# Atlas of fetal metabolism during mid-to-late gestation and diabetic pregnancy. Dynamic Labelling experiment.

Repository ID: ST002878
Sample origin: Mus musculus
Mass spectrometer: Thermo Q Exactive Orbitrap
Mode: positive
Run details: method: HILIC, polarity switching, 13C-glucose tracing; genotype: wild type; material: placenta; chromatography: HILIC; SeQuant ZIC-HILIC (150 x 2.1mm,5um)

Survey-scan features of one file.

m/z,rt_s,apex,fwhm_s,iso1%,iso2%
113.1154,1063,5.4e4,72,-,-
452.8789,1063,1.7e4,488,-,-
112.1089,1063,3.8e3,49,-,-
126.0545,1063,3.4e3,72,-,-
85.0651,1063,2.9e3,20,-,-
394.8754,1063,2.9e3,86,-,-
436.8570,1063,2.3e3,23,-,-
212.0807,1067,1.4e4,191,-,-
124.1119,1067,3.8e3,452,-,-
188.1279,1067,3.2e3,147,-,-
663.9646,1067,3.1e3,120,-,-
432.8863,1067,2.7e3,87,-,-
329.9540,1070,3.6e3,79,-,-
137.0246,1073,4.3e3,328,-,-
414.8757,1073,2.6e3,20,-,-
193.1581,1077,3.0e3,43,-,-
194.1364,1077,2.6e3,56,-,-
73.0846,1077,2.0e3,20,-,-
119.0395,1080,6.6e4,30,-,-
212.1111,1080,7.6e3,79,-,-
112.1160,1080,5.3e3,33,-,-
242.9063,1080,2.6e3,72,-,-
290.9169,1083,3.4e3,92,-,-
111.0917,1083,3.1e3,56,-,-
198.1232,1083,3.0e3,161,-,-
139.1226,1083,3.0e3,26,-,-
212.0712,1083,3.0e3,40,-,-
226.9036,1083,2.6e3,69,-,-
476.8503,1083,2.5e3,72,-,-
133.0856,1083,2.5e3,33,-,-
452.3196,1086,3.4e3,43,-,-
103.0867,1086,3.0e3,122,-,-
277.0939,1086,3.0e3,49,-,-
774.7740,1086,3.0e3,46,-,-
184.9193,1086,2.6e3,36,-,-
202.0679,1090,6.2e3,527,-,-
212.0605,1090,4.3e3,63,-,-
212.1638,1090,3.2e3,53,-,-
200.1277,1093,3.0e3,43,-,-
148.0601,1093,2.8e3,29,-,-
140.1066,1093,2.8e3,43,-,-
162.0756,1093,2.7e3,49,-,-
102.0131,1096,6.2e4,63,-,-
354.9171,1096,3.4e3,105,-,-
165.0906,1096,3.1e3,199,-,-
126.0545,1096,2.8e3,23,-,-
186.1849,1096,2.6e3,46,-,-
187.0961,1096,2.6e3,49,-,-
195.1376,1096,2.6e3,33,-,-
174.1119,1096,2.4e3,39,-,-
179.1061,1099,2.8e3,43,-,-
332.1841,1103,3.3e3,59,-,-
209.0593,1103,3.0e3,63,-,-
223.1682,1103,2.5e3,23,-,-
299.9556,1103,2.4e3,43,-,-
212.1267,1106,6.4e3,53,-,-
227.2000,1106,2.9e3,82,-,-
240.1220,1106,2.3e3,23,-,-
166.1070,1109,6.3e3,777,-,-
594.8054,1109,2.9e3,53,-,-
155.1175,1109,2.6e3,20,-,-
145.0967,1109,2.4e3,43,-,-
240.9424,1112,2.8e3,30,-,-
131.0812,1112,2.2e3,26,-,-
126.0543,1116,3.3e3,13,-,-
191.1635,1116,2.5e3,43,-,-
105.0699,1116,2.3e3,26,-,-
171.1200,1119,2.8e3,20,-,-
98.0715,1119,2.8e3,36,-,-
120.0807,1119,2.5e3,23,-,-
188.1279,1122,2.9e3,33,-,-
316.9115,1122,2.8e3,69,-,-
171.1010,1126,4.1e3,138,-,-
234.0885,1126,3.7e3,59,-,-
197.1166,1126,3.5e3,108,-,-
126.0660,1129,4.0e3,194,-,-
356.8902,1129,3.9e3,205,-,-
445.1180,1132,4.3e3,223,-,-
129.1271,1132,2.9e3,46,-,-
108.0444,1132,2.9e3,29,-,-
119.0395,1136,8.3e4,66,-,-
244.9444,1136,3.8e3,177,-,-
183.1376,1136,3.3e3,145,-,-
298.9586,1136,2.6e3,59,-,-
102.0131,1139,6.9e4,49,-,-
313.9326,1139,3.6e3,95,-,-
271.2255,1139,3.4e3,43,-,-
322.8780,1139,3.4e3,223,-,-
140.9587,1139,3.3e3,89,-,-
212.1637,1139,2.8e3,39,-,-
255.2306,1139,2.5e3,20,-,-
103.0867,1139,2.4e3,30,-,-
195.9822,1142,4.1e3,118,-,-
101.0792,1142,2.6e3,20,-,-
394.8755,1145,3.0e3,56,-,-
786.7794,1145,2.8e3,23,-,-
258.9658,1145,2.4e3,20,-,-
534.8393,1145,2.4e3,40,-,-
224.1270,1149,3.3e3,52,-,-
119.0395,1152,8.5e4,26,-,-
